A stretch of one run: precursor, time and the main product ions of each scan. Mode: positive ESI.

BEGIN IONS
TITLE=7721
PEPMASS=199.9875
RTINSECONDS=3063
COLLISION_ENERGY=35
182.0572 51
158.9076 999
83.0621 44
END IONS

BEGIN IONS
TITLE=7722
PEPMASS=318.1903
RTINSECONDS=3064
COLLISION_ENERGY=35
301.1012 757
300.2266 999
286.9298 99
283.1525 296
274.9827 74
273.0038 207
262.0842 175
255.0417 110
168.9927 77
96.8947 90
END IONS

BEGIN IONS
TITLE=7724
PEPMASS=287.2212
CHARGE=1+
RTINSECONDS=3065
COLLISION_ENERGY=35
270.1093 264
269.2368 999
255.3138 248
245.9928 343
241.0735 317
231.2239 376
225.0345 199
223.0876 250
213.0245 253
174.9272 586
END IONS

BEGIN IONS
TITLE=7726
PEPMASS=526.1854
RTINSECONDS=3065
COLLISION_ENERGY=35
516.6111 590
507.6063 582
485.1086 280
483.2822 534
481.9517 745
480.2667 999
437.3335 251
391.1672 340
340.2053 365
316.6593 354
END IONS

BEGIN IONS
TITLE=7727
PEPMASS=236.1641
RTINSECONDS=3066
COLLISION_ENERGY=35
166.0612 999
151.0391 81
END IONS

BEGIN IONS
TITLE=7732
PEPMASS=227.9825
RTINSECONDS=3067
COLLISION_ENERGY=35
186.9604 999
END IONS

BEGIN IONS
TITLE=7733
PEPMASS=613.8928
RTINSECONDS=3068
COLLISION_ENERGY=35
595.4722 999
580.7308 581
568.2507 811
555.1057 543
524.2402 558
455.3377 501
437.9756 467
385.1083 734
358.0762 651
287.1622 792
END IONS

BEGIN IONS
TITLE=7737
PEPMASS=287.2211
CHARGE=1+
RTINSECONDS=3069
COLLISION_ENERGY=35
270.2067 163
269.1778 999
255.2164 231
241.0742 194
227.0053 135
224.9758 238
222.9186 156
213.0593 155
174.9323 252
110.9807 137
END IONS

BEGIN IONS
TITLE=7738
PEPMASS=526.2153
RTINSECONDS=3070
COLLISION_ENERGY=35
517.7845 277
510.3969 471
508.9348 312
508.1542 999
473.4527 377
467.2318 496
378.0170 322
341.2953 187
314.0122 286
311.0586 191
END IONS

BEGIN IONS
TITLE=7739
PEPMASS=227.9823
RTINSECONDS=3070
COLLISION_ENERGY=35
211.1467 70
210.1712 138
209.1703 125
193.1730 42
186.7986 999
169.8468 48
END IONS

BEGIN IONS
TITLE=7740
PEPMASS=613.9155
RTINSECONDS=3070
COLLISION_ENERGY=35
597.1462 264
596.0214 402
578.0445 999
576.7869 929
572.7155 401
567.7673 732
552.8640 694
524.5298 515
412.1469 249
294.2750 706
END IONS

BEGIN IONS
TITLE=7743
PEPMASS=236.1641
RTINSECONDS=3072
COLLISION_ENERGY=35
165.9814 999
151.0093 72
END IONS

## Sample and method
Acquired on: LTQ-FT (Thermo Fisher Scientific)
Sample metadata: a blank or control run
Dataset: LC-MS analysis of parsley
